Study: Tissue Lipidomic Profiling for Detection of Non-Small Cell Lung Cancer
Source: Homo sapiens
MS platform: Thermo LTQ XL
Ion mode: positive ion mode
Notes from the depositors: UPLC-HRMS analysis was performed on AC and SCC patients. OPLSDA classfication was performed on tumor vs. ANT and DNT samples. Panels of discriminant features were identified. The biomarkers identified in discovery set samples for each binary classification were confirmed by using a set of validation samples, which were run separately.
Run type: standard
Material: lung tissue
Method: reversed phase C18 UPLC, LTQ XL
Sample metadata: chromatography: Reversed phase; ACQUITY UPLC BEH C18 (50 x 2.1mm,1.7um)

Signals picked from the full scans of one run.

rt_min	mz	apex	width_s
14.69	485.290	1.7e5	14
14.71	1081.306	3.8e5	6
14.71	117.140	2.8e5	6
14.71	139.123	2.7e5	16
14.71	162.102	2.7e5	20
14.71	251.143	2.1e5	15
14.71	172.097	2.0e5	13
14.71	146.092	2.0e5	12
14.71	611.184	1.8e5	8
14.73	117.476	4.0e5	6
14.73	299.061	3.4e5	6
14.73	143.081	2.7e5	36
14.73	117.252	2.5e5	6
14.73	229.180	2.3e5	28
14.73	117.362	2.3e5	6
14.73	152.107	2.1e5	11
14.75	712.644	2.6e5	18
14.75	399.236	2.5e5	25
14.75	109.076	2.1e5	20
14.75	188.128	1.8e5	18
14.77	738.660	2.9e5	14
14.77	658.411	2.5e5	26
14.77	175.119	2.2e5	9
14.77	173.137	2.1e5	27
14.77	128.082	1.8e5	8
14.77	371.315	1.8e5	14
14.79	678.675	3.2e5	24
14.79	128.071	2.5e5	35
14.79	154.097	1.9e5	48
14.79	345.079	1.8e5	9
14.81	113.108	1.9e5	14
14.83	769.631	3.7e5	22
14.83	124.076	3.1e5	121
14.83	686.201	2.4e5	19
14.83	305.269	2.1e5	18
14.83	556.442	2.1e5	14
14.83	246.243	2.0e5	35
14.83	726.461	2.0e5	26
14.83	724.509	1.9e5	9
14.85	700.657	3.6e5	14
14.85	200.237	2.6e5	16
14.87	764.675	3.3e5	24
14.87	356.316	2.2e5	12
14.88	1027.551	3.5e5	87
14.88	895.734	3.2e5	20
14.88	869.719	3.0e5	14
14.88	251.061	2.8e5	48
14.88	740.711	2.7e5	13
14.88	795.647	2.4e5	12
14.88	164.082	2.2e5	9
14.88	173.209	1.8e5	15
14.90	338.320	2.3e5	38
14.90	251.143	2.2e5	5
14.90	133.097	2.0e5	7
14.90	133.101	1.9e5	19
14.92	922.752	3.6e5	14
14.92	752.675	3.6e5	24
14.92	504.319	3.0e5	83
14.92	293.171	2.4e5	14
14.92	792.603	2.3e5	48
14.92	160.097	1.7e5	12
14.94	863.690	4.0e5	15
14.94	921.746	3.4e5	24
14.94	702.672	3.1e5	17
14.94	360.323	2.6e5	27
14.94	204.123	2.4e5	105
14.94	176.107	2.2e5	25
14.94	136.076	2.2e5	34
14.94	187.097	2.0e5	20
14.94	214.253	1.7e5	11
14.96	899.709	3.2e5	18
14.96	338.333	2.8e5	25
14.96	789.668	2.8e5	63
14.96	156.102	2.7e5	56
14.96	451.322	2.2e5	14
14.96	454.327	1.9e5	11
14.98	121.118	3.4e5	14
14.98	125.700	3.1e5	6
14.98	772.714	2.8e5	18
14.98	357.232	2.5e5	31
14.98	146.060	1.9e5	18
15.00	746.698	3.9e5	13
15.00	680.691	3.2e5	21
15.00	138.055	2.6e5	108
15.00	146.980	2.4e5	29
15.02	368.113	2.0e5	15
15.02	488.394	1.9e5	9
15.02	485.290	1.6e5	7
15.04	783.646	4.0e5	25
15.04	389.123	2.3e5	43
15.04	897.752	2.3e5	8
15.04	526.431	2.2e5	37
15.04	703.620	2.1e5	6
15.04	746.635	2.0e5	11
15.06	155.081	2.1e5	33
15.06	135.080	2.0e5	6
15.08	592.873	3.3e5	83
15.08	110.072	2.4e5	27
15.08	181.122	2.3e5	14
15.08	278.269	2.2e5	34
